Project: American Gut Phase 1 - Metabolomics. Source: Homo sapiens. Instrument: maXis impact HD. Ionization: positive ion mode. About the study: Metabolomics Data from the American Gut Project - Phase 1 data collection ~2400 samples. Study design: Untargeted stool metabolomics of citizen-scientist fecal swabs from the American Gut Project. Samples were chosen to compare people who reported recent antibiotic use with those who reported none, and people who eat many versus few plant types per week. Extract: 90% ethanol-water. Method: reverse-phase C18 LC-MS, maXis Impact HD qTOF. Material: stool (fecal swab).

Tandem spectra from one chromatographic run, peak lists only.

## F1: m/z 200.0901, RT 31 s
mass = np.array([200.0911,182.9637,182.0922,181.1057,154.1254,124.0530,117.9359,109.0461,104.0667,90.0567])
intensity = np.array([100,8,14,8,8,8,9,7,7,8])

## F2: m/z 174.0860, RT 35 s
mass = np.array([174.0826,156.0657,154.9368,150.0126,140.9253,128.0714,127.0761,125.0675])
intensity = np.array([100,20,18,44,12,32,22,18])

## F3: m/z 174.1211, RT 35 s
mass = np.array([174.1248,150.0144,149.9467,143.0876,125.0715,114.0521])
intensity = np.array([100,12,15,13,9,15])

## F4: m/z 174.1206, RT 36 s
mass = np.array([174.1235,155.0098,150.0128,128.0998,125.0691,113.9641,99.0642,87.0439])
intensity = np.array([100,18,16,15,15,24,22,18])

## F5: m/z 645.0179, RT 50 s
mass = np.array([645.0093,583.2534,580.3021,551.0357,528.9339,516.9730,475.2975,354.0479,308.7769,288.8179])
intensity = np.array([100,29,36,37,40,31,41,31,29,31])

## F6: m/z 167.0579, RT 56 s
mass = np.array([167.0565,149.0579,136.0368,131.0528,125.9844,124.0850,121.0823,120.0809,110.0356,84.9597])
intensity = np.array([46,20,5,9,10,8,10,100,6,25])

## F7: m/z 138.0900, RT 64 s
mass = np.array([138.0904,126.0465,125.9635,116.9662,108.0791,99.9484,94.0638])
intensity = np.array([100,5,4,4,3,4,6])

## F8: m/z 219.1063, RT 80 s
mass = np.array([219.1096,217.1032,202.1085,199.9580,177.9332,176.0632,175.9509,173.0459,166.0170,93.0568])
intensity = np.array([49,100,72,28,26,28,24,24,27,24])

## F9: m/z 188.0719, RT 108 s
mass = np.array([188.0682,181.9524,177.9825,170.0628,160.9722,146.0605,144.0883,135.9511,119.9519,118.0650])
intensity = np.array([100,10,10,10,9,16,9,10,11,9])

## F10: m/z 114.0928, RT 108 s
mass = np.array([114.0898,97.0666,96.0797,90.9458])
intensity = np.array([100,3,10,3])

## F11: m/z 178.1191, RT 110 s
mass = np.array([178.1223,172.9553,162.9932,145.0357,136.9316,131.0049,119.0458,91.0537,88.0127])
intensity = np.array([100,4,4,12,5,4,14,4,6])

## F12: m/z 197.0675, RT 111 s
mass = np.array([192.0507,183.0642,176.0633,168.9781,154.0773,141.0425,140.0459,115.9578,93.0690,82.0396])
intensity = np.array([48,37,55,57,40,58,100,48,47,53])

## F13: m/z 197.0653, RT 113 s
mass = np.array([197.0664,182.0833,179.0561,168.0151,154.0870,154.0578,140.0418,136.0732,125.0002,113.9383])
intensity = np.array([100,6,5,8,5,7,29,5,4,5])

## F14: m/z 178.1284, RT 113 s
mass = np.array([119.0480,91.0539,84.9601])
intensity = np.array([100,53,14])

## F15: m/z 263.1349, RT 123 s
mass = np.array([263.1346,261.1318,261.0341,245.8437,239.0326,237.9878,191.1296,190.0832,154.9343,101.0607])
intensity = np.array([32,100,6,4,4,4,5,4,4,4])

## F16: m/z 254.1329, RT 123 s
mass = np.array([239.1488,235.1206,218.1148,207.1234,133.0858,131.0688,121.0833,103.0415,89.0612,87.0428])
intensity = np.array([100,10,7,26,44,6,8,12,41,8])

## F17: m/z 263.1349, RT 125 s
mass = np.array([263.1347,261.1294,247.1471,227.1579,220.1340,202.2319,193.0639,142.9703,140.0759,117.0730])
intensity = np.array([39,100,4,4,4,4,4,4,4,4])

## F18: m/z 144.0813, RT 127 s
mass = np.array([144.0826,126.9345,122.0260,120.0215,117.0721,116.0598,114.9933,99.0465,98.9663,84.9381])
intensity = np.array([100,6,7,7,24,15,8,13,7,10])

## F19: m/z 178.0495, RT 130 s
mass = np.array([178.0516,156.0316,147.0253,137.0425,136.0403,133.0688,122.0650,119.0500,109.0470,108.0438])
intensity = np.array([100,5,5,6,20,6,5,13,7,12])

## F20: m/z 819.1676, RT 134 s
mass = np.array([625.1137,624.1137,448.0769,447.0711,429.0596,403.0790,385.0695,226.0378,208.0279,190.0177])
intensity = np.array([17,56,16,100,43,16,38,17,34,31])

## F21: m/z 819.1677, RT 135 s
mass = np.array([625.1173,624.1160,448.0717,447.0716,429.0587,403.0789,385.0715,252.0163,208.0268,190.0171])
intensity = np.array([13,38,18,100,46,19,31,14,11,12])

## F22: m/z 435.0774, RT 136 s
mass = np.array([433.0302,415.0668,371.0883,242.1181,240.0254,238.0915,230.0303,196.0307,178.0512,142.0851])
intensity = np.array([11,43,13,9,100,8,8,9,9,14])

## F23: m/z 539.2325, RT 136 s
mass = np.array([539.2302,537.2735,433.2059,421.1727,233.1106,227.0902,218.0394,208.0950,196.0592,178.0809])
intensity = np.array([100,11,9,16,11,8,18,9,11,8])

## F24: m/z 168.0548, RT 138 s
mass = np.array([168.0541,144.9963,143.9940,139.0569,138.9939,134.0393,126.0448,122.0620,109.0675,84.9589])
intensity = np.array([100,9,13,22,8,8,9,9,7,15])

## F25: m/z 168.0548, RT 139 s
mass = np.array([168.0546,151.0986,151.0376,144.0001,139.1186,139.0528,126.0448,125.9817,123.0937,84.9607])
intensity = np.array([100,4,4,4,7,5,21,5,6,41])

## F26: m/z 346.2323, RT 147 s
mass = np.array([344.2288,329.2055,328.2040,327.2018,239.1472,221.1405,177.1125,134.0874,133.0853,89.0603])
intensity = np.array([8,4,32,100,3,5,16,4,41,39])

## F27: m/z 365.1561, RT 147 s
mass = np.array([365.1566,363.1616,305.1548])
intensity = np.array([19,100,5])

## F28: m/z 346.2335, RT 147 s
mass = np.array([344.2303,329.2079,328.2045,327.2010,283.1754,239.1503,177.1119,134.0896,133.0855,89.0598])
intensity = np.array([6,7,28,100,4,3,14,5,50,52])

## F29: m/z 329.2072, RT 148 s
mass = np.array([329.2065,327.2008,283.1735,239.1488,221.1367,177.1131,134.0907,133.0857,90.0644,89.0599])
intensity = np.array([7,88,7,11,9,35,10,100,12,96])

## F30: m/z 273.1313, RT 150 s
mass = np.array([273.1301,256.0903,255.1124,245.0485,233.0078,224.0384,201.0573,191.1068,158.1183,116.0703])
intensity = np.array([100,10,17,10,9,11,10,9,10,11])

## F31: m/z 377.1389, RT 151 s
mass = np.array([377.1437,375.1712,352.3894,320.1389,319.1384,268.0369,263.0473,213.1003,197.0400,133.0421])
intensity = np.array([100,6,5,9,14,5,5,5,4,4])

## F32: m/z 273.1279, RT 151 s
mass = np.array([273.1301,257.1204,244.0369,221.0278,199.1542,155.0574,130.0586,117.0708,91.0550,87.0450])
intensity = np.array([100,8,7,8,8,8,8,12,7,7])

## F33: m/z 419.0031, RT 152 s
mass = np.array([419.0067,316.9808,240.9871,238.9851,227.9992,202.9942,200.9869,187.1300,163.0117,103.0397])
intensity = np.array([100,9,7,15,8,8,8,7,17,8])

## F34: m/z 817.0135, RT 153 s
mass = np.array([423.0017,422.0039,421.0013,420.0121,419.0045,417.9881,416.9953,238.9842,221.0178,143.0204])
intensity = np.array([20,10,95,14,100,4,4,9,7,4])

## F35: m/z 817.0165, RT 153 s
mass = np.array([423.0013,422.0069,420.9973,420.0037,419.0058,418.5076,417.0002,326.9828,240.9822,221.0184])
intensity = np.array([28,15,90,11,100,5,15,6,5,7])

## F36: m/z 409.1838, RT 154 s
mass = np.array([409.1830,407.1895,391.1261,298.0545,285.0287,272.0854,257.1031,229.8888,187.0488,107.0468])
intensity = np.array([100,35,4,2,2,3,3,2,3,2])

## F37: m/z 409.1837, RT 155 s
mass = np.array([409.1869,407.1887,349.1817])
intensity = np.array([16,100,7])

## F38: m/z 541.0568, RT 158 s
mass = np.array([460.2827,273.0302,272.0362,271.1231,271.0313,269.1334,157.0079,156.0107,108.0452])
intensity = np.array([4,5,11,4,100,3,4,35,4])

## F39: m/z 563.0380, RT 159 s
mass = np.array([518.0594,401.0640,326.9844,295.0135,294.0143,293.0140,292.9632,197.9162,166.0916,120.0943])
intensity = np.array([6,7,7,11,15,100,9,8,6,7])

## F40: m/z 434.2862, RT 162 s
mass = np.array([432.2801,417.2595,416.2567,415.2540,371.2271,327.2008,221.1380,177.1121,133.0857,89.0598])
intensity = np.array([34,5,22,100,4,3,7,20,29,27])

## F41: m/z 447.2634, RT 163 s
mass = np.array([447.2624,431.2397,430.2386,429.2342,221.1388,191.0939,177.1130,133.0858,103.0400,89.0608])
intensity = np.array([12,10,19,100,9,9,11,33,36,16])

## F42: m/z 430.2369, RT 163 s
mass = np.array([416.2573,415.2536,371.2277,221.1375,177.1125,133.0855,103.0391,89.0598])
intensity = np.array([11,100,4,4,19,35,4,38])

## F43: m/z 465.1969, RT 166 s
mass = np.array([465.1945,459.1065,407.1791,398.0125,339.0352,316.8683,260.0854,235.2748,183.0513,182.0780])
intensity = np.array([100,5,5,5,4,5,4,4,4,5])

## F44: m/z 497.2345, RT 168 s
mass = np.array([497.2344,495.2407,494.2645,438.2444,437.2377,369.8812,345.0774,284.2682,243.1188,195.1083])
intensity = np.array([100,60,2,4,7,2,3,3,3,3])

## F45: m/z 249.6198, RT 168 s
mass = np.array([233.0730,228.0233,227.1031,207.0592,198.0935,189.0404,183.0772,161.0608,145.0177,138.0459])
intensity = np.array([50,32,95,50,35,100,32,34,50,30])

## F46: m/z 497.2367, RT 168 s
mass = np.array([497.2351,495.2417,437.2362])
intensity = np.array([22,100,12])

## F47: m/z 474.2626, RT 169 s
mass = np.array([460.2843,459.2800,415.2578,221.1382,177.1121,133.0856,103.0394,89.0595])
intensity = np.array([11,100,3,6,15,37,5,32])

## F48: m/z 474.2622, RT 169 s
mass = np.array([460.2809,459.2802,415.2551,221.1380,177.1128,175.0980,133.0855,131.0708,103.0377,89.0600])
intensity = np.array([10,100,4,8,23,4,49,4,9,41])

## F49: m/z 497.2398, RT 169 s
mass = np.array([497.2447,495.2413,437.2351])
intensity = np.array([9,100,12])

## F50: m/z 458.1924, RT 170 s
mass = np.array([458.1965,443.2498,321.1077,317.1135,304.0794,299.1016,177.1096,138.0909,133.0846,89.0608])
intensity = np.array([52,18,38,100,20,59,38,22,98,95])

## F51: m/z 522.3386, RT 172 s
mass = np.array([522.3363,520.3334,505.3114,504.3103,503.3066,265.1652,221.1378,177.1121,133.0858,89.0597])
intensity = np.array([5,87,4,22,100,4,8,18,47,39])

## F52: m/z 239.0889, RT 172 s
mass = np.array([239.0906,222.1177,217.0623,202.0616,201.0771,175.0730,144.0752,142.0780,123.0453,81.0710])
intensity = np.array([100,8,8,10,10,10,9,7,6,8])

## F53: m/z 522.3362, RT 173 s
mass = np.array([522.3411,520.3331,505.3133,504.3088,503.3059,265.1637,221.1387,177.1124,133.0858,89.0598])
intensity = np.array([6,99,5,26,100,5,7,19,36,29])

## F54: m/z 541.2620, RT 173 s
mass = np.array([541.2648,539.2662,539.1343,539.0770,482.2646,481.2608,443.7472,371.6833,297.0769,99.0444])
intensity = np.array([100,57,3,2,3,5,2,2,2,2])

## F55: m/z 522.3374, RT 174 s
mass = np.array([522.3424,520.3328,505.3168,504.3098,503.3052,265.1639,221.1362,177.1117,133.0854,89.0598])
intensity = np.array([5,95,4,29,100,6,8,23,45,39])

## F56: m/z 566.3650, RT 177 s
mass = np.array([566.3647,564.3596,548.3350,547.3328,221.1378,177.1124,133.0858,89.0600])
intensity = np.array([6,100,15,67,4,11,28,22])

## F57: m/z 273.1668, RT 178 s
mass = np.array([273.1665,260.7919,254.2403,199.1220,177.1134,167.0765,159.0885,146.0887,133.0821,89.0597])
intensity = np.array([100,7,5,6,13,5,6,5,12,11])

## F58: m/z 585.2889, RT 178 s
mass = np.array([585.2901,583.2922,583.1901,525.2908])
intensity = np.array([75,100,3,8])

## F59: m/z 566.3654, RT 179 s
mass = np.array([566.3642,564.3585,549.3373,548.3348,547.3330,221.1369,177.1120,133.0855,89.0596])
intensity = np.array([5,100,5,17,71,3,15,30,32])

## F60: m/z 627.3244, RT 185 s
mass = np.array([627.3187,625.3716,625.0495,624.3661,624.0319,608.3723,570.3162,569.3116,542.0079,103.0406])
intensity = np.array([100,2,1,6,5,2,2,9,2,2])
